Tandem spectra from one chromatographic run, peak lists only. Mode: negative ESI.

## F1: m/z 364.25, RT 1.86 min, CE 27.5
m/z & RA % \\
277.09 & 100 \\
278.17 & 9 \\

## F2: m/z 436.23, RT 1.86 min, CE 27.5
m/z & RA % \\
274.18 & 14 \\
316.15 & 4 \\
346.16 & 100 \\
347.19 & 12 \\
376.18 & 13 \\
392.20 & 4 \\
400.17 & 4 \\
418.19 & 12 \\

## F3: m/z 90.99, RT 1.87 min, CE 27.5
m/z & RA % \\
58.85 & 6 \\
70.90 & 10 \\
88.89 & 4 \\
90.86 & 100 \\

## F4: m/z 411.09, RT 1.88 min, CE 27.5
m/z & RA % \\
127.99 & 100 \\
133.94 & 70 \\
282.04 & 22 \\

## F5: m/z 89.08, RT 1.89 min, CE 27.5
m/z & RA % \\
71.03 & 1 \\
88.96 & 100 \\

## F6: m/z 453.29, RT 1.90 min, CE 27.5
m/z & RA % \\
213.05 & 4 \\
221.09 & 9 \\
231.00 & 100 \\
232.10 & 7 \\
337.26 & 7 \\
434.11 & 5 \\
435.03 & 8 \\

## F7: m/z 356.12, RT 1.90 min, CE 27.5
m/z & RA % \\
194.09 & 100 \\
284.16 & 4 \\
312.18 & 8 \\

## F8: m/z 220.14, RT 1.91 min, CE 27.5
m/z & RA % \\
127.91 & 37 \\
128.94 & 5 \\
147.96 & 8 \\
171.95 & 100 \\
173.06 & 7 \\
176.01 & 19 \\

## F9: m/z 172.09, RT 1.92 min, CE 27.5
m/z & RA % \\
153.98 & 100 \\
172.00 & 30 \\

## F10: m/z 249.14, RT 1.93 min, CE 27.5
m/z & RA % \\
134.97 & 100 \\

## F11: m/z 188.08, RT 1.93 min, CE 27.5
m/z & RA % \\
100.12 & 7 \\
115.98 & 26 \\
125.94 & 5 \\
143.95 & 100 \\
188.05 & 17 \\

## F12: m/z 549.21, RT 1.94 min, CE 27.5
m/z & RA % \\
189.96 & 33 \\
192.00 & 11 \\
195.97 & 23 \\
238.07 & 6 \\
284.04 & 5 \\
310.23 & 21 \\
343.20 & 9 \\
352.03 & 53 \\
353.30 & 13 \\
354.10 & 46 \\
358.08 & 76 \\
387.01 & 100 \\
490.19 & 4 \\

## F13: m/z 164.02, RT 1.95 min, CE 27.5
m/z & RA % \\
147.12 & 100 \\
164.06 & 37 \\

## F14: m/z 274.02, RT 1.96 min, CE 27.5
m/z & RA % \\
192.00 & 10 \\
194.02 & 100 \\
195.06 & 7 \\

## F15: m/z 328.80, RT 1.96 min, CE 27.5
m/z & RA % \\
163.99 & 100 \\

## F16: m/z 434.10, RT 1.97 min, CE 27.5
m/z & RA % \\
192.07 & 33 \\
240.98 & 100 \\
241.95 & 5 \\
354.11 & 62 \\
355.10 & 8 \\

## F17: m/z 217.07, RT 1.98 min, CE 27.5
m/z & RA % \\
79.86 & 8 \\
80.89 & 15 \\
136.94 & 100 \\
138.02 & 8 \\
217.03 & 9 \\

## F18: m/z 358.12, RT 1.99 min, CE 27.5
m/z & RA % \\
167.04 & 100 \\
168.03 & 5 \\
315.09 & 12 \\
316.09 & 4 \\

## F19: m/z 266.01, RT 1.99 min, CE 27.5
m/z & RA % \\
133.97 & 100 \\

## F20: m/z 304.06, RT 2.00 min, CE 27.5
m/z & RA % \\
222.10 & 21 \\
224.03 & 100 \\
225.03 & 13 \\

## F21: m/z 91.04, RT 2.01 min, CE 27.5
m/z & RA % \\
59.03 & 8 \\
70.95 & 9 \\
88.97 & 3 \\
91.04 & 100 \\

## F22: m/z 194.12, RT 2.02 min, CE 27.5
m/z & RA % \\
120.95 & 13 \\
139.00 & 5 \\
148.94 & 100 \\
150.04 & 9 \\
166.10 & 9 \\
179.09 & 32 \\
180.01 & 7 \\
194.09 & 72 \\

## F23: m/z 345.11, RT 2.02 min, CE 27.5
m/z & RA % \\
263.12 & 18 \\
265.09 & 100 \\
266.21 & 13 \\

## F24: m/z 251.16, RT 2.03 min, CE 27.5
m/z & RA % \\
221.04 & 100 \\
222.16 & 10 \\

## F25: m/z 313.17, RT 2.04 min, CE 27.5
m/z & RA % \\
233.06 & 100 \\
234.15 & 11 \\
268.08 & 11 \\

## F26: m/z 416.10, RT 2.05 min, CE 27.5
m/z & RA % \\
205.97 & 6 \\
223.03 & 15 \\
292.09 & 100 \\
336.05 & 54 \\
354.02 & 8 \\
355.06 & 5 \\
372.07 & 13 \\
381.14 & 6 \\
398.06 & 19 \\
399.10 & 36 \\

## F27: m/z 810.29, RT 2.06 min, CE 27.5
m/z & RA % \\
253.96 & 7 \\
272.00 & 43 \\
273.15 & 4 \\
457.11 & 100 \\
458.25 & 20 \\
537.15 & 17 \\
792.17 & 13 \\
793.32 & 7 \\

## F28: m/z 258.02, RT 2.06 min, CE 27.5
m/z & RA % \\
80.91 & 7 \\
178.02 & 100 \\
179.06 & 10 \\

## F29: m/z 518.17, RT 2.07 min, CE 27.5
m/z & RA % \\
194.00 & 100 \\

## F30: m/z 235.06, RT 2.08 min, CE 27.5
m/z & RA % \\
73.98 & 8 \\
159.96 & 100 \\
161.07 & 7 \\
191.01 & 58 \\
192.01 & 4 \\

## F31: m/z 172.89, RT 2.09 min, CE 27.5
m/z & RA % \\
79.84 & 11 \\
93.00 & 40 \\
94.11 & 3 \\
109.02 & 3 \\
127.39 & 2 \\
128.19 & 3 \\
128.92 & 9 \\
129.97 & 2 \\
131.05 & 14 \\
145.99 & 10 \\
154.02 & 34 \\
154.95 & 16 \\
155.83 & 3 \\
172.92 & 100 \\

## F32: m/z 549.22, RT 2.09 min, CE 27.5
m/z & RA % \\
190.00 & 32 \\
192.12 & 16 \\
196.04 & 23 \\
237.97 & 7 \\
284.10 & 10 \\
310.13 & 15 \\
327.30 & 4 \\
328.25 & 5 \\
343.17 & 27 \\
352.03 & 36 \\
353.18 & 11 \\
354.20 & 83 \\
355.22 & 10 \\
358.02 & 100 \\
359.09 & 11 \\
386.98 & 88 \\
388.16 & 11 \\
416.06 & 5 \\
446.27 & 8 \\
490.27 & 12 \\
505.02 & 4 \\
531.19 & 7 \\
532.15 & 5 \\

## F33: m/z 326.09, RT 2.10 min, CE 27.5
m/z & RA % \\
164.05 & 17 \\
236.01 & 100 \\
266.02 & 7 \\
278.06 & 50 \\
308.12 & 5 \\

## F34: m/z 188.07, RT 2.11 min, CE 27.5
m/z & RA % \\
144.08 & 100 \\

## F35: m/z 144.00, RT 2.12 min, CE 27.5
m/z & RA % \\
144.00 & 100 \\

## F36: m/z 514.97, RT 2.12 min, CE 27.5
m/z & RA % \\
164.10 & 5 \\
187.95 & 100 \\
235.99 & 12 \\
278.05 & 5 \\
326.07 & 69 \\

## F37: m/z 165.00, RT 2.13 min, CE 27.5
m/z & RA % \\
146.93 & 100 \\
164.94 & 14 \\

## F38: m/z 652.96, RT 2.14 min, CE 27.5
m/z & RA % \\
235.99 & 27 \\
278.13 & 13 \\
326.16 & 100 \\

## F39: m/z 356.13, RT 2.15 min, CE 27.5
m/z & RA % \\
194.00 & 100 \\

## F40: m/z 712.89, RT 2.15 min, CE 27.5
m/z & RA % \\
356.16 & 100 \\

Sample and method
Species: Rattus norvegicus
MS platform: Thermo Q Exactive Orbitrap
Preparation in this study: Brain hemisphere flash frozen in liquid nitrogen; reversed phase ACE Excel 2 C18-PFP column (100 x 2.1 mm, 2 um); Thermo Q Exactive Orbitrap, positive and negative modes.
Study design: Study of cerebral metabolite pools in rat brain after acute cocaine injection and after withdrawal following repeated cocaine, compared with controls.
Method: negative mode, reversed phase C18-PFP
Material: brain tissue
Sample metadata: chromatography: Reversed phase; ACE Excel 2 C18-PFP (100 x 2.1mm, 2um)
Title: Cocaine administration and withdrawal
Repository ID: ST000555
